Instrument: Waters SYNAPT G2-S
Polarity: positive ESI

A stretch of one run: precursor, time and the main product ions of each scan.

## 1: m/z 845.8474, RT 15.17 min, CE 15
# m/z;Abundance (%)
195.1114;45
197.1069;49
260.1051;54
537.4100;45
618.8375;40
642.3096;56
644.0719;47
681.7767;46
682.3270;53
726.3726;56
733.7771;58
785.0309;100
792.1572;40
801.1609;73
804.4234;42
807.4291;45
817.3913;68
822.7377;42
825.2419;42
831.7793;52
840.4326;65
842.1631;44

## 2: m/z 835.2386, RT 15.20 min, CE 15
# m/z;Abundance (%)
147.0659;34
207.0312;36
208.0310;13
221.0859;63
222.0835;34
223.0804;25
266.9991;44
268.0014;19
268.9955;20
281.0512;92
282.0525;48
283.0479;63
341.0166;22
355.0699;82
356.0627;17
356.0710;70
357.0667;100
358.0646;19
358.0755;17
401.9840;14
753.5649;15
835.2448;20

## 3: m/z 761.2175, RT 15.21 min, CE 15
# m/z;Abundance (%)
147.0659;24
149.0632;15
207.0320;26
208.0336;22
209.0272;11
221.0848;40
222.0858;12
223.0834;13
266.9976;15
268.9930;11
281.0501;100
282.0468;34
282.0524;46
283.0478;57
326.9708;13
328.9642;12
341.0145;26
341.0230;10
342.0151;30
343.0169;50
431.0822;12
431.0921;12

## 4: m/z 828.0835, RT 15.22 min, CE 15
# m/z;Abundance (%)
126.0556;73
127.0391;49
129.1025;49
144.0647;74
145.0514;66
156.0644;56
162.0751;80
222.1006;84
281.0485;47
306.1142;63
324.1190;49
324.1297;72
342.1378;100
540.2994;55
666.0733;58
764.8112;49
773.5471;85
787.0704;53
808.8521;60
819.7039;71
821.7659;85
824.9384;52

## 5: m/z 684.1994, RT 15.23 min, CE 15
# m/z;Abundance (%)
147.0661;26
149.0474;8
207.0309;39
208.0326;8
221.0844;48
222.0849;11
266.9958;15
267.0015;16
281.0529;22
324.9873;16
341.0167;100
342.0185;41
343.0151;20
355.0692;38
355.0768;9
356.0661;8
357.0685;7
400.9798;13
429.0873;47
430.0869;24
431.0834;7
684.2064;8

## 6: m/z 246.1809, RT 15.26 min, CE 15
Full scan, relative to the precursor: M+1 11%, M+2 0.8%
# m/z;Abundance (%)
100.0754;30
110.0922;5
117.1022;100
118.1041;6
135.8573;10
147.9925;10
153.0382;6
156.1041;7
177.2108;5
188.1252;7
191.0024;7
191.0914;7
192.0040;7
192.9913;5
200.8313;5
207.0313;8
220.1001;8
221.2520;5
230.0848;5
237.1729;7
244.2899;5
246.1781;18

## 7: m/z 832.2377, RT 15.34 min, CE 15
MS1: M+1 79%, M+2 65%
# m/z;Abundance (%)
147.0656;22
149.0450;6
207.0323;22
221.0842;47
222.0852;10
266.9989;35
267.9977;5
281.0505;81
282.0519;18
283.0464;6
326.9651;11
341.0173;33
342.0167;6
355.0693;100
356.0692;31
357.0641;11
357.0732;7
400.9821;10
415.0345;16
429.0825;5
429.0925;7
832.2375;15

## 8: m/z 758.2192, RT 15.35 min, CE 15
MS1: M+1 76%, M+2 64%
# m/z;Abundance (%)
147.0661;26
149.0453;8
207.0323;26
221.0847;32
222.0843;6
266.9951;8
267.0023;6
281.0504;100
282.0515;30
283.0484;14
326.9632;17
341.0172;43
342.0173;12
343.0156;8
355.0687;16
356.0677;6
415.0338;14
429.0887;14
431.0854;6
503.1086;10
758.2090;6
758.2279;7

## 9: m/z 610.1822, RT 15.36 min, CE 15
# m/z;Abundance (%)
147.0660;25
177.0312;8
199.0747;15
221.0836;54
231.0434;49
235.0228;7
265.0228;7
266.9984;40
267.0053;10
267.9955;14
268.0011;11
281.0482;25
281.0552;18
282.0503;11
285.0061;10
300.1524;7
355.0716;100
356.0658;16
356.0760;21
357.0659;12
357.0800;8
401.9815;17

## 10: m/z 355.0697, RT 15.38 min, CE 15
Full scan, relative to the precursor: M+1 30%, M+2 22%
# m/z;Abundance (%)
113.0711;5
174.0935;5
178.9655;7
198.1216;5
226.2182;7
250.9625;31
250.9685;65
251.9627;19
251.9714;21
252.9639;7
266.9984;100
267.9959;15
268.0086;6
268.9844;18
268.9993;12
271.0704;5
324.9881;9
326.9592;5
326.9728;5
335.2596;4
341.0127;5
355.0659;8

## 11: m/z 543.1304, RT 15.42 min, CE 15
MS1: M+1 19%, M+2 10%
# m/z;Abundance (%)
110.0618;17
115.0912;20
125.0711;24
136.0664;17
143.0613;25
223.1164;35
252.1404;17
256.1738;15
270.1535;18
310.2384;22
322.6604;20
355.1310;23
366.2071;27
387.2253;22
420.4212;18
421.2193;16
443.4347;18
450.5131;27
476.2118;16
518.1905;19
527.4954;20
543.1297;100

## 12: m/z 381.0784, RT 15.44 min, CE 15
# m/z;Abundance (%)
131.0889;48
134.0730;56
169.1065;58
198.1511;40
204.1177;58
206.1400;59
208.0874;60
240.2338;67
243.1586;41
257.0832;41
308.1432;49
311.3019;39
321.8004;39
324.9810;47
341.0084;46
341.0142;54
341.0266;43
342.0181;100
343.0160;51
344.0240;52
363.2097;45
368.2985;77

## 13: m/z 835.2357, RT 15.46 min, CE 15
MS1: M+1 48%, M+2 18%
# m/z;Abundance (%)
147.0656;44
207.0327;34
221.0847;73
222.0858;21
223.0811;32
266.9987;47
267.9996;19
281.0503;100
282.0511;57
283.0479;54
341.0162;26
342.0161;19
343.0166;23
344.0133;19
355.0688;100
356.0643;29
356.0717;69
357.0675;97
358.0645;33
402.9831;14
431.0847;16
835.2341;20

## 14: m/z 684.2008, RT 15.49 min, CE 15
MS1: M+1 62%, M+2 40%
# m/z;Abundance (%)
147.0666;28
149.0457;12
207.0323;41
221.0845;35
222.0859;10
266.9999;32
281.0490;32
282.0532;7
324.9852;18
326.9822;7
341.0177;100
342.0138;11
342.0236;11
343.0157;17
355.0691;30
355.0759;9
356.0699;16
357.0687;7
400.9850;14
429.0869;53
430.0869;20
431.0808;7

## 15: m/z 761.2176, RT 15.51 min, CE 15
# m/z;Abundance (%)
147.0678;28
207.0342;33
208.0311;22
221.0862;36
222.0862;30
265.0222;19
281.0459;27
281.0526;100
282.0471;31
282.0538;59
283.0461;66
283.0520;44
284.0450;21
328.9603;27
341.0163;59
342.0210;22
343.0149;64
344.0173;24
357.0684;35
415.0398;19
417.0301;29
761.2254;25

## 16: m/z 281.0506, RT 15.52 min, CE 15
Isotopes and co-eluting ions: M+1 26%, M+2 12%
# m/z;Abundance (%)
176.9848;7
178.9653;9
179.0008;19
191.0016;37
192.9815;13
202.0504;14
203.0039;9
205.0189;18
206.0188;9
207.0326;28
208.0276;8
222.9379;14
248.9893;100
249.9848;17
249.9930;10
250.9685;33
250.9877;25
265.0203;50
266.0203;16
266.9978;28
267.0189;10
281.0500;34

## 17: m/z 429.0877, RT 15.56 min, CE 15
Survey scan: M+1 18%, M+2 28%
# m/z;Abundance (%)
133.0304;54
136.0634;13
147.0656;100
148.0627;14
149.0456;27
149.0602;10
150.0443;8
151.0426;9
191.0023;8
207.0309;30
218.8611;8
311.2939;30
312.2938;11
324.9891;39
326.9682;20
326.9819;18
341.0161;40
341.0274;12
342.0139;22
342.0240;15
343.0134;34
368.2627;8

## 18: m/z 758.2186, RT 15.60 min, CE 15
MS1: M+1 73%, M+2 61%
# m/z;Abundance (%)
147.0666;28
207.0328;23
221.0809;8
221.0858;22
265.0193;6
267.0024;8
281.0514;100
282.0519;27
283.0481;12
324.9865;6
326.9641;11
327.9663;7
341.0168;44
342.0130;6
342.0213;8
343.0162;9
355.0695;15
415.0352;17
416.0359;8
430.0882;6
503.1039;10
758.2160;10

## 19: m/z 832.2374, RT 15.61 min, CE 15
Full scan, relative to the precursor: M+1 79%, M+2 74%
# m/z;Abundance (%)
147.0659;21
207.0325;20
221.0813;17
221.0865;28
222.0856;9
266.9991;29
267.9993;5
281.0506;70
282.0518;20
283.0504;9
326.9619;5
326.9692;9
341.0167;21
355.0696;100
356.0705;27
357.0658;13
400.9826;11
415.0379;10
416.0359;5
429.0865;8
503.1059;6
832.2445;10

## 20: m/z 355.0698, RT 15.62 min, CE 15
# m/z;Abundance (%)
178.9668;15
180.9604;5
192.9787;7
206.9953;6
222.9341;17
250.9616;14
250.9695;57
251.9670;14
252.9644;10
266.9990;100
267.9981;22
268.0056;6
268.9771;6
268.9948;11
269.0056;7
269.9993;5
324.9825;8
324.9910;11
325.9830;7
326.9619;7
326.9680;5
341.0199;5

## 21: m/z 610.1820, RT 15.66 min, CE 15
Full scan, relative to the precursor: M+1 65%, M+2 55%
# m/z;Abundance (%)
147.0653;23
185.0383;8
207.0320;12
221.0788;16
221.0868;72
222.0880;8
231.0439;24
265.0233;10
266.9989;86
268.9933;10
281.0511;52
282.0456;9
282.0593;8
326.9610;9
355.0708;100
356.0619;21
356.0714;15
357.0630;16
400.9829;16
402.9864;7
415.0343;19
610.1783;9

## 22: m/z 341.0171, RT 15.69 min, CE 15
# m/z;Abundance (%)
122.0637;6
139.1136;7
186.1255;10
192.9780;6
227.2581;29
238.9664;8
240.2286;25
240.2346;39
241.2341;9
281.0536;9
288.1870;7
296.9225;11
297.9191;7
324.9791;21
324.9876;40
326.9637;100
326.9809;19
327.9598;7
327.9688;9
328.9560;11
341.0121;30
341.0193;12

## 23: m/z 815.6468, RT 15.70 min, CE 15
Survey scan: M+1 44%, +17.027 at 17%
# m/z;Abundance (%)
181.1088;13
184.0728;8
189.0568;17
221.0900;14
245.3054;16
268.7881;5
281.0494;8
303.1779;9
355.0729;6
389.9062;7
390.4038;13
482.8608;7
507.4511;7
547.4644;8
575.4965;11
597.5233;6
686.4466;14
734.3606;6
782.9427;7
790.5798;7
813.4442;7
815.6486;100

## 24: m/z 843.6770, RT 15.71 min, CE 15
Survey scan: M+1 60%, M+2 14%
# m/z;Abundance (%)
123.1124;5
123.8294;6
148.1212;5
253.1559;5
285.2447;6
308.2899;7
339.2806;6
341.0231;5
394.1516;5
439.2287;5
450.2333;13
524.5730;7
547.4801;6
549.4741;8
549.4913;11
561.4945;6
575.5062;25
578.2348;9
601.5128;10
756.5018;5
758.3121;8
843.6709;100

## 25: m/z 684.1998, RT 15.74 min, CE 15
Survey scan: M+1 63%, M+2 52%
# m/z;Abundance (%)
147.0659;26
207.0320;36
208.0305;7
221.0846;44
267.0004;30
268.0000;7
281.0510;33
282.0531;10
304.9797;6
324.9842;13
341.0179;100
342.0175;26
343.0145;14
355.0693;33
356.0711;10
400.9790;11
400.9946;6
429.0844;34
429.0950;12
430.0872;21
431.0829;7
684.2057;10

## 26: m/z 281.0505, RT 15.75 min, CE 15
# m/z;Abundance (%)
176.9859;10
178.9625;16
179.0034;12
191.0005;30
192.9794;13
202.0460;11
202.9985;9
205.0154;12
207.0297;10
207.0344;9
222.9371;9
248.9891;100
249.9879;33
250.9638;12
250.9712;16
250.9830;11
250.9898;9
265.0167;47
265.0229;35
266.0214;23
266.9985;20
281.0520;42

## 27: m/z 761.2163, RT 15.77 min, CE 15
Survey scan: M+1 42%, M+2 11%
# m/z;Abundance (%)
147.0637;34
148.0678;12
207.0329;18
221.0793;14
221.0867;13
222.0842;15
223.0807;20
267.0005;19
281.0514;100
282.0446;13
282.0533;37
283.0468;57
284.0481;16
326.9646;22
341.0186;27
342.0193;26
343.0157;43
344.0174;13
355.0724;11
356.0708;10
357.0686;15
431.0875;19

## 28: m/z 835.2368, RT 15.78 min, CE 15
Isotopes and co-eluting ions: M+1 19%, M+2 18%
# m/z;Abundance (%)
147.0662;34
207.0321;47
221.0803;27
221.0870;38
222.0851;31
267.9961;33
281.0503;98
282.0510;50
283.0457;43
283.0533;22
326.9651;23
343.0161;33
355.0652;40
355.0733;62
356.0695;41
357.0686;100
358.0671;48
415.0344;21
537.4891;24
563.4954;36
563.5130;23
577.5193;21

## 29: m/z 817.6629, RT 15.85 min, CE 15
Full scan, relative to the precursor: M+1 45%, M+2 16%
# m/z;Abundance (%)
129.1011;8
190.0459;31
295.2981;7
355.0634;9
521.4487;20
521.4639;6
535.4733;8
543.3652;7
547.4626;13
547.4753;7
548.4730;8
548.9970;7
549.4849;87
563.5000;11
575.5003;8
601.5193;12
656.9809;8
769.8565;6
800.3987;7
815.6533;7
817.6559;77
817.6711;100

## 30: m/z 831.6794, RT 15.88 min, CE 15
# m/z;Abundance (%)
147.0658;21
149.0433;5
207.0323;15
221.0841;39
222.0843;9
266.9985;29
267.9973;5
281.0509;70
282.0527;21
283.0548;4
326.9649;12
341.0161;27
342.0176;5
355.0685;100
356.0685;29
357.0675;11
400.9754;4
400.9865;7
401.9854;6
415.0341;12
429.0870;9
831.6824;16
